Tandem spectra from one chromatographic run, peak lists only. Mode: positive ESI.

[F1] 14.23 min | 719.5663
199.107 = 1.3
227.122 = 2.3
245.112 = 11.4
358.243 = 6.8
475.427 = 8.0
493.354 = 2.6
578.534 = 2.5
588.462 = 13.7
606.438 = 100.0
607.247 = 2.7
691.606 = 4.0
700.796 = 3.2
701.568 = 9.0

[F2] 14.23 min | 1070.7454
592.374 = 7.4
606.405 = 2.2
625.430 = 3.0
639.357 = 1.8
643.398 = 44.6
647.519 = 1.5
657.425 = 15.4
661.389 = 100.0
662.027 = 2.7
675.424 = 38.5
679.457 = 3.0
691.501 = 1.3
693.391 = 1.8
757.665 = 1.3
810.694 = 1.6
856.611 = 1.5
887.669 = 1.6
905.755 = 8.7
939.879 = 1.5
957.773 = 2.8
958.786 = 2.7
1026.896 = 3.5
1027.815 = 2.0
1034.772 = 2.6
1042.816 = 1.3
1052.184 = 2.5
1052.834 = 45.5
1053.849 = 3.9

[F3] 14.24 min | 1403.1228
522.329 = 6.9
731.400 = 6.2
821.686 = 6.6
835.790 = 10.6
920.717 = 5.7
1059.731 = 5.6
1063.654 = 5.5
1077.888 = 7.4
1124.672 = 9.4
1194.147 = 8.9
1203.010 = 7.5
1257.951 = 10.0
1290.064 = 6.7
1307.016 = 8.7
1329.894 = 26.7
1333.828 = 11.0
1342.966 = 6.1
1344.166 = 5.9
1349.981 = 6.5
1359.095 = 7.9
1359.970 = 6.0
1366.905 = 20.1
1370.839 = 15.4
1375.134 = 5.5
1384.429 = 10.7
1385.115 = 100.0
1385.883 = 18.7
1386.531 = 5.8

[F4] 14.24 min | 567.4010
223.059 = 5.4
239.101 = 4.5
261.273 = 8.1
273.026 = 6.5
279.200 = 3.6
295.129 = 25.0
301.020 = 18.3
307.140 = 9.2
345.213 = 4.7
363.206 = 46.6
373.305 = 4.3
427.299 = 67.6
431.306 = 5.7
441.303 = 7.1
443.306 = 5.7
471.432 = 4.0
475.472 = 10.5
481.378 = 8.9
483.343 = 5.2
497.373 = 5.5
498.498 = 15.8
499.384 = 90.1
511.369 = 22.9
531.439 = 8.6
535.427 = 4.1
548.518 = 35.2
549.452 = 100.0
550.571 = 3.5

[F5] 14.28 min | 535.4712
135.112 = 1.3
151.146 = 1.2
219.165 = 3.0
237.207 = 11.6
277.200 = 2.6
285.260 = 1.8
293.252 = 2.5
299.323 = 1.5
341.226 = 7.9
343.227 = 8.6
345.209 = 2.1
397.386 = 1.6
399.241 = 11.3
401.398 = 1.5
409.350 = 2.1
411.383 = 10.5
449.315 = 1.7
461.452 = 2.2
465.290 = 4.6
467.314 = 100.0
467.931 = 2.8
475.411 = 1.4
479.453 = 4.1
489.464 = 1.8
499.495 = 3.2
516.652 = 3.0
517.489 = 34.3
518.597 = 1.7

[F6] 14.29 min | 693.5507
132.101 = 9.8
155.118 = 2.0
185.164 = 1.4
199.180 = 32.8
200.164 = 5.5
227.175 = 18.1
231.170 = 2.8
245.185 = 41.4
267.244 = 1.4
292.299 = 1.9
296.198 = 1.2
313.250 = 1.6
314.208 = 1.5
336.289 = 8.0
354.299 = 5.6
393.389 = 1.1
399.294 = 1.7
403.367 = 3.3
421.378 = 97.0
427.289 = 1.5
435.392 = 7.3
449.373 = 100.0
463.388 = 8.5
466.399 = 3.8
467.382 = 7.5
534.461 = 2.8
562.458 = 1.3
580.471 = 1.6

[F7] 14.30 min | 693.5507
199.075 = 1.3
227.103 = 2.8
245.144 = 15.0
358.263 = 10.1
449.345 = 8.1
467.394 = 2.2
552.352 = 1.7
562.453 = 13.1
578.964 = 1.5
580.437 = 100.0
581.421 = 1.0
594.519 = 2.2
665.514 = 2.9
675.658 = 5.7

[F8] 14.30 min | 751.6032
409.254 = 1.8
473.117 = 2.1
474.386 = 2.0
497.193 = 2.0
513.391 = 2.3
571.459 = 2.7
647.604 = 1.5
649.443 = 2.5
681.538 = 1.5
683.542 = 5.9
687.638 = 2.3
688.558 = 2.1
690.716 = 2.0
691.561 = 3.1
693.440 = 34.3
695.405 = 1.6
697.689 = 1.6
705.577 = 4.6
706.530 = 5.7
707.389 = 3.0
714.848 = 3.5
715.629 = 16.1
716.668 = 1.8
719.426 = 7.2
723.380 = 2.7
732.831 = 20.4
733.596 = 100.0
734.611 = 10.2

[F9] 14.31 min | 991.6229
283.101 = 10.2
311.063 = 15.7
424.206 = 20.2
479.411 = 14.6
495.259 = 7.5
497.371 = 9.5
507.349 = 5.8
512.357 = 3.3
513.305 = 100.0
571.356 = 5.2
572.397 = 3.1
642.477 = 32.2
660.402 = 21.9
681.542 = 3.7
752.672 = 4.0
789.583 = 31.9
807.520 = 32.3
828.693 = 4.2
844.612 = 3.7
902.621 = 34.1
920.614 = 88.8
921.488 = 3.9
946.611 = 5.5
955.800 = 3.4
963.681 = 59.1
973.008 = 14.6
973.751 = 58.9
974.655 = 3.9

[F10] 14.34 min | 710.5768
516.518 = 4.0
534.534 = 1.2
642.426 = 1.4
651.581 = 1.3
652.556 = 1.5
656.654 = 1.5
664.557 = 1.3
665.595 = 1.3
674.612 = 8.5
675.577 = 1.8
678.666 = 1.2
682.675 = 1.1
691.596 = 6.9
692.592 = 100.0
693.540 = 8.2

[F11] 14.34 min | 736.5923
109.101 = 2.5
116.070 = 10.6
121.101 = 2.1
132.102 = 1.6
135.117 = 2.0
164.093 = 2.5
184.074 = 5.7
206.166 = 2.4
236.148 = 1.5
265.253 = 2.3
336.323 = 1.8
380.315 = 58.1
381.319 = 13.3
398.328 = 1.5
439.388 = 14.5
440.391 = 4.5
474.379 = 6.2
475.380 = 1.7
480.373 = 1.6
498.378 = 8.0
634.410 = 9.9
663.450 = 2.9
680.420 = 2.5
689.467 = 5.0
690.471 = 100.0
717.539 = 3.7
718.539 = 7.5
718.648 = 2.2

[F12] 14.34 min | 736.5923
380.350 = 18.8
381.338 = 8.9
440.509 = 3.3
456.444 = 2.7
467.374 = 2.9
475.462 = 2.4
498.456 = 5.2
535.538 = 2.8
577.728 = 2.6
634.655 = 2.7
663.571 = 2.5
668.475 = 6.1
673.310 = 2.3
676.687 = 5.3
677.756 = 3.3
678.603 = 4.2
679.577 = 2.4
680.494 = 6.3
689.579 = 13.6
690.552 = 50.7
691.587 = 4.7
699.901 = 2.9
700.717 = 9.7
701.666 = 4.9
708.661 = 3.5
717.664 = 36.7
718.620 = 100.0
719.671 = 27.6

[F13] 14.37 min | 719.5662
199.212 = 1.2
227.160 = 2.7
245.148 = 13.9
358.269 = 9.1
447.506 = 1.2
475.405 = 10.4
493.398 = 2.7
578.581 = 2.1
588.483 = 14.7
605.186 = 2.0
606.489 = 100.0
607.388 = 1.0
691.646 = 3.8
701.606 = 7.7

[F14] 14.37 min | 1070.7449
187.144 = 11.7
201.123 = 9.8
215.139 = 9.9
296.196 = 17.7
300.190 = 7.0
314.206 = 5.8
320.196 = 7.2
330.182 = 8.2
382.367 = 17.0
383.229 = 10.1
410.365 = 15.5
447.258 = 6.6
479.385 = 30.4
497.395 = 6.6
526.305 = 5.4
530.295 = 9.8
546.458 = 5.5
564.472 = 33.9
592.467 = 11.5
597.390 = 5.5
615.377 = 6.5
625.369 = 13.4
643.380 = 29.9
644.470 = 5.0
661.384 = 7.2
957.653 = 4.8
1052.718 = 5.2
1070.738 = 100.0

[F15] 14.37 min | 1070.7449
514.307 = 1.1
592.505 = 4.7
625.514 = 4.8
629.423 = 1.7
643.448 = 41.0
644.179 = 1.1
647.516 = 3.6
657.491 = 2.3
661.439 = 100.0
662.552 = 2.9
675.558 = 5.0
679.419 = 2.8
856.839 = 1.1
887.751 = 2.0
905.735 = 4.3
1027.168 = 1.0
1052.777 = 31.4
1053.852 = 3.1

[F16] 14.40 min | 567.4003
223.113 = 4.9
261.222 = 8.3
273.132 = 6.8
279.280 = 4.1
295.166 = 18.7
301.075 = 16.4
307.163 = 6.1
355.236 = 3.8
363.227 = 45.3
373.327 = 7.5
427.322 = 69.4
431.206 = 7.4
441.374 = 11.0
443.409 = 6.0
465.411 = 4.3
481.411 = 9.2
483.361 = 5.1
497.444 = 5.6
498.527 = 15.7
499.406 = 100.0
510.622 = 3.9
511.392 = 21.4
521.470 = 3.7
531.504 = 7.1
535.404 = 5.9
548.662 = 40.0
549.494 = 76.8
550.423 = 4.2

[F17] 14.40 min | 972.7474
101.059 = 0.7
129.054 = 0.5
972.747 = 100.0

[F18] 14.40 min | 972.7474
954.760 = 100.0

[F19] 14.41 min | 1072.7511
132.102 = 100.0
177.055 = 70.0
193.878 = 27.1
227.115 = 25.7
254.192 = 34.3
349.074 = 76.5
349.965 = 24.8
448.008 = 35.6
480.389 = 36.0
566.469 = 37.3
626.359 = 28.6
644.393 = 30.8
645.387 = 38.2
652.177 = 29.7
718.895 = 27.4
722.623 = 33.7
747.611 = 27.7
776.202 = 27.2
828.128 = 25.0
888.894 = 32.3
928.072 = 29.4
959.669 = 34.0
983.941 = 27.2
1054.723 = 36.3

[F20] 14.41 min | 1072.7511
592.461 = 3.2
593.469 = 6.5
594.382 = 3.7
643.443 = 15.5
644.472 = 34.7
645.457 = 31.8
648.421 = 4.3
649.444 = 5.2
661.416 = 30.6
662.437 = 78.0
663.440 = 57.3
676.601 = 3.7
677.447 = 5.3
680.546 = 2.6
794.554 = 2.8
889.884 = 3.2
907.877 = 2.8
936.523 = 3.1
1003.766 = 2.4
1004.720 = 4.5
1012.787 = 2.3
1026.896 = 2.5
1028.782 = 2.7
1036.839 = 4.8
1040.709 = 5.3
1044.791 = 3.4
1054.751 = 100.0
1055.768 = 6.3

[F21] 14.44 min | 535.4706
135.031 = 1.6
219.223 = 2.4
237.244 = 8.2
245.248 = 1.7
263.262 = 1.7
277.109 = 3.1
279.301 = 2.0
285.173 = 5.6
293.207 = 1.9
299.211 = 28.6
331.187 = 1.8
341.192 = 9.1
343.165 = 9.2
345.204 = 2.1
397.212 = 1.8
399.266 = 12.2
409.173 = 2.2
411.345 = 10.2
461.331 = 2.5
465.358 = 4.2
467.276 = 100.0
475.567 = 1.7
479.334 = 3.5
489.419 = 2.1
499.401 = 4.0
516.353 = 1.7
517.418 = 34.2
518.315 = 2.4

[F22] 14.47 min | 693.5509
199.246 = 1.4
227.119 = 3.3
231.134 = 2.2
245.135 = 16.3
344.249 = 2.5
358.248 = 12.9
421.453 = 1.4
449.365 = 11.6
463.440 = 1.8
467.425 = 2.0
552.485 = 1.5
561.855 = 2.1
562.507 = 19.3
580.454 = 100.0
581.126 = 3.2
594.549 = 1.0
665.612 = 2.5
674.676 = 2.1
675.598 = 11.1

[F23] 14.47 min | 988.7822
698.667 = 100.0
699.663 = 38.0
970.910 = 15.5

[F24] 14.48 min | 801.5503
95.085 = 1.6
109.101 = 1.0
125.000 = 1.3
177.055 = 1.4
184.073 = 100.0
185.077 = 9.6
236.147 = 1.4
267.731 = 1.1
380.127 = 1.0
456.367 = 1.5
457.371 = 3.2
474.378 = 4.4
475.378 = 4.6
544.417 = 2.1
545.426 = 3.3
562.431 = 8.9
563.434 = 15.9
630.141 = 1.1
765.649 = 1.4
783.450 = 1.7
783.660 = 10.5

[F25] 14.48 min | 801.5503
183.994 = 7.2
203.111 = 2.2
219.105 = 27.6
456.399 = 4.1
457.384 = 3.8
474.475 = 3.4
475.417 = 3.8
523.176 = 2.4
544.501 = 3.4
545.416 = 3.6
562.415 = 16.0
563.552 = 14.1
677.565 = 1.7
699.575 = 1.8
727.732 = 2.1
733.500 = 6.1
741.656 = 2.6
743.491 = 4.8
747.603 = 2.0
755.586 = 2.0
757.656 = 3.6
765.520 = 14.8
766.495 = 2.0
769.406 = 5.2
773.743 = 2.5
782.921 = 17.3
783.711 = 100.0
784.649 = 10.7

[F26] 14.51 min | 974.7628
101.059 = 0.7
974.761 = 100.0

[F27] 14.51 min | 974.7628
956.013 = 24.9
956.879 = 100.0
957.838 = 24.6

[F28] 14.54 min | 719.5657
199.184 = 1.3
227.159 = 2.9
245.141 = 14.2
358.253 = 9.4
447.414 = 1.3
475.413 = 10.0
493.423 = 2.5
578.540 = 2.4
588.465 = 15.8
604.972 = 1.0
606.470 = 100.0
607.198 = 2.5
651.401 = 1.6
683.630 = 2.9
691.526 = 3.9
700.665 = 5.4
701.580 = 21.5
702.517 = 1.9

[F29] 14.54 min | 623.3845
399.135 = 9.8
455.197 = 63.0
511.260 = 100.0
567.322 = 21.0

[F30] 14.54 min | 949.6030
132.102 = 3.5
525.249 = 8.9
553.279 = 3.1
595.291 = 1.0
597.270 = 14.2
598.277 = 6.4
607.254 = 1.8
611.286 = 2.8
625.301 = 3.0
626.309 = 2.7
627.317 = 12.2
639.281 = 11.8
670.298 = 33.7
671.307 = 100.0
672.316 = 2.7
875.565 = 5.1
876.574 = 2.4
905.612 = 2.8
949.602 = 39.7

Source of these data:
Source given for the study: soil microbial community
Mass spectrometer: LTQ Orbitrap Velos Pro
Study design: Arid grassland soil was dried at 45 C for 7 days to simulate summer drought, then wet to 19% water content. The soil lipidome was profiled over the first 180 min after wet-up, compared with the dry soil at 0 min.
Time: 30 min after wet-up
Treatment: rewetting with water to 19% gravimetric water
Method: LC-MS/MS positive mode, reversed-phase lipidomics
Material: arid grassland soil
Project: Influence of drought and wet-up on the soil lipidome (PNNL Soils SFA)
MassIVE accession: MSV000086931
